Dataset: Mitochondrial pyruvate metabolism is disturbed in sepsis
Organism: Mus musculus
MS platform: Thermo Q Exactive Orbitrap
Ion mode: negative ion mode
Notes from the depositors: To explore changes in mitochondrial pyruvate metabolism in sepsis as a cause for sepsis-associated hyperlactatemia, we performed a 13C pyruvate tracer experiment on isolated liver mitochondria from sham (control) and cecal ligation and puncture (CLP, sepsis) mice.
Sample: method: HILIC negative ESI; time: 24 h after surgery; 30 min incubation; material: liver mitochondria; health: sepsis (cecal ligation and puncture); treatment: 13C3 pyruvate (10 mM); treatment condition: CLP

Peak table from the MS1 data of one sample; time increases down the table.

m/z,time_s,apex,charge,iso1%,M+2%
130.944,1164,1.2e7,-,-,-
99.081,1165,1.1e6,-,-,-
239.139,1165,1.1e6,-,-,-
116.928,1168,1.4e7,-,-,-
163.040,1168,1.7e6,-,-,-
147.030,1168,1.4e6,-,-,-
240.087,1168,5.8e5,-,-,-
282.133,1168,5.1e5,-,-,-
141.017,1174,1.5e7,-,-,-
116.928,1174,1.4e7,-,-,-
147.030,1174,1.4e6,-,-,-
169.017,1176,1.3e6,-,-,-
116.928,1178,1.3e7,-,-,-
204.087,1179,1.3e6,-,-,-
272.070,1179,9.4e5,-,-,-
116.928,1180,1.4e7,-,-,-
187.097,1180,5.1e6,1,9,-
141.092,1180,2.5e6,1,9,-
147.030,1180,1.5e6,-,-,-
203.128,1182,6.5e5,-,-,-
141.017,1182,1.5e7,-,-,-
130.944,1182,1.1e7,-,-,-
135.045,1182,1.0e7,1,10,-
579.026,1183,1.8e6,1,20,-
686.140,1183,1.1e6,-,-,-
108.996,1183,1.5e6,-,-,-
195.100,1183,5.3e5,-,-,-
222.149,1183,5.1e5,-,-,-
135.045,1184,1.2e7,1,8,-
147.030,1186,1.6e6,-,-,-
151.076,1186,6.1e5,-,-,-
116.928,1187,1.3e7,-,-,-
113.097,1187,1.3e7,1,7,-
135.045,1187,1.1e7,-,-,-
286.237,1188,8.9e5,-,-,-
130.944,1190,1.2e7,-,-,-
147.030,1190,1.4e6,-,-,-
462.065,1196,4.9e5,-,-,-
116.928,1198,1.3e7,-,-,-
171.102,1198,4.4e6,-,-,-
